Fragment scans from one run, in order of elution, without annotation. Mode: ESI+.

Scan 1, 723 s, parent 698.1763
HIGH, above 30% of base peak:
117.090 175.134 186.125 226.952 313.201 389.251 409.270 431.279 433.278 438.287 447.292 460.303 467.310 489.321 496.332 505.333 547.364 549.361 607.413 665.444 679.461 696.454

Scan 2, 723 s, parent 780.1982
HIGH, above 30% of base peak:
780.198
MID, 5-30%:
151.085 409.269 432.270 461.289 467.306 519.338
LOW, below 5%:
99.080 117.091 175.133 226.951 351.228 380.253 389.252 403.250 490.308 490.811 505.335 548.359 577.380 609.387 737.506

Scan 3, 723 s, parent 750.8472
HIGH, above 30% of base peak:
750.845
MID, 5-30%:
409.268 505.333 679.461 701.482 701.809 737.497
LOW, below 5%:
115.073 117.091 157.120 226.951 417.265 424.278 467.305 475.306 489.322 504.325 525.346 562.373 702.142 702.485 707.726

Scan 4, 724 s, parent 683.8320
HIGH, above 30% of base peak:
117.090 175.131 186.124 380.247 389.250 409.268 409.767 438.291 438.788 447.290 467.311 496.330 496.832 505.332 525.351 554.373 563.378 621.419 622.420 679.460 680.462 682.133

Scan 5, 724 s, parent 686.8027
HIGH, above 30% of base peak:
686.802
MID, 5-30%:
117.090 389.251 438.289 447.291 467.312 621.418 679.461
LOW, below 5%:
175.132 186.124 233.174 351.224 380.248 409.266 409.766 438.790 467.810 496.331 505.336 525.349 563.374 680.460

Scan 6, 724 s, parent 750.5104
HIGH, above 30% of base peak:
750.511
LOW, below 5%:
99.079 117.089 157.121 175.133 388.241 389.250 417.263 438.289 446.287 447.291 482.313 489.324 496.329 504.322 505.333 525.352 533.341 563.375 701.481 701.814 702.154

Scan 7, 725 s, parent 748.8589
HIGH, above 30% of base peak:
117.090 175.131 226.951 233.175 380.245 388.248 409.266 424.271 446.291 447.286 467.308 475.805 505.330 679.464 695.454 701.482 702.483 737.500 745.506 745.839 746.174 746.504

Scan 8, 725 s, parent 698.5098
HIGH, above 30% of base peak:
117.091 226.951 375.234 389.250 402.258 431.279 433.277 438.288 447.291 460.304 467.308 489.322 496.330 505.335 549.357 563.374 621.421 665.445 679.461 696.460 696.711 696.963

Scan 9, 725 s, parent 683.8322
HIGH, above 30% of base peak:
117.090 157.104 175.133 186.125 313.200 380.245 389.251 409.267 409.767 438.288 438.790 447.293 467.310 467.810 496.327 505.333 525.351 563.376 621.419 679.463 680.459 682.136

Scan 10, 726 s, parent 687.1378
HIGH, above 30% of base peak:
687.138
MID, 5-30%:
409.266 438.288 447.291 467.309 496.330 621.418 679.458
LOW, below 5%:
117.090 175.133 351.227 380.246 380.750 389.249 438.792 467.810 496.832 505.335 525.350 563.375 680.464 685.458

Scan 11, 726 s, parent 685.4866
HIGH, above 30% of base peak:
117.091 175.133 233.174 351.228 380.246 389.251 409.267 438.287 438.791 447.292 467.310 467.811 496.332 496.831 505.334 525.350 563.378 564.378 621.415 679.458 680.462
MID, 5-30%:
157.122

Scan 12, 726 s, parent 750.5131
HIGH, above 30% of base peak:
750.512
LOW, below 5%:
99.080 117.089 157.123 175.132 226.951 233.175 388.247 389.252 417.266 424.276 438.288 446.285 447.285 467.308 475.305 504.327 505.331 620.419 621.417 701.477 737.507

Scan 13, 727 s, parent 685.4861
HIGH, above 30% of base peak:
117.090 175.132 186.126 233.174 313.197 351.227 380.247 389.251 409.269 438.290 438.790 447.291 467.311 467.812 496.331 496.833 505.333 525.351 563.377 621.418 679.462 680.464

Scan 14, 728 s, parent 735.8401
HIGH, above 30% of base peak:
735.838
MID, 5-30%:
99.080 117.090 158.964 226.952 424.273 453.297 467.308 511.338 686.810 687.133 687.474
LOW, below 5%:
233.176 395.250 438.291 447.291 482.323 540.357 563.380 709.474 716.156 716.488

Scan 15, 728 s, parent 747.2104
HIGH, above 30% of base peak:
99.081 117.090 175.134 389.250 409.265 417.263 438.286 446.286 447.295 467.307 475.306 496.331 504.328 505.333 533.349 554.375 563.371 621.418 687.475 687.809 737.501 745.512

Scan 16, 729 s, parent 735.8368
HIGH, above 30% of base peak:
735.836
MID, 5-30%:
226.951 687.135
LOW, below 5%:
115.075 158.964 175.131 361.224 380.246 419.264 424.271 438.288 447.294 453.298 505.338 535.342 563.377 651.426 686.808 687.464 687.802 709.468 716.152

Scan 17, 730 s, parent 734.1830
HIGH, above 30% of base peak:
117.091 158.964 175.133 226.951 233.174 438.294 482.315 563.373 621.420 686.800 687.139 687.473 709.470 730.830 731.159 731.503
MID, 5-30%:
157.121 409.266 419.261 453.293 505.336 525.356

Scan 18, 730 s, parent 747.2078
HIGH, above 30% of base peak:
117.091 157.120 175.132 233.173 347.205 409.266 438.290 446.287 447.294 460.299 467.312 475.305 505.332 533.347 563.370 621.417 637.412 679.462 687.474 695.453 737.498 745.171

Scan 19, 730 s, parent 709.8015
HIGH, above 30% of base peak:
686.802 687.136 687.471
MID, 5-30%:
226.955 687.807 688.143 706.141 706.828 707.464 707.720 707.968
LOW, below 5%:
158.964 200.951 216.918 218.919 395.247 409.272 674.457 686.717 687.056 706.476 708.222

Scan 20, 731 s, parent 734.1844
HIGH, above 30% of base peak:
117.091 158.965 226.951 424.276 496.330 687.142 687.472 731.172
MID, 5-30%:
175.131 395.250 419.265 438.289 447.293 453.294 477.301 505.336 511.337 593.388 651.434 679.455 686.801 731.492

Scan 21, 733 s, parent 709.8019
HIGH, above 30% of base peak:
686.807 687.138 687.473 687.807
MID, 5-30%:
158.965 226.951 688.135 706.156 706.478 706.809 707.472 707.724 707.974 708.226
LOW, below 5%:
117.089 162.997 216.920 218.923 675.199 686.585 688.478 705.803

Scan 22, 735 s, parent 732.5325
HIGH, above 30% of base peak:
117.091 226.951 482.311
MID, 5-30%:
158.963 361.217 362.926 389.251 395.252 409.266 419.263 424.268 438.287 447.298 453.293 467.308 505.335 540.360 651.425 679.461 686.807 687.142 687.479

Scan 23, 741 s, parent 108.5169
HIGH, above 30% of base peak:
57.935 97.009

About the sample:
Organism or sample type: Rattus norvegicus
MS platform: impact
This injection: material: cecal content; method: C18 reversed-phase UHPLC, positive mode, Bruker maXis Impact
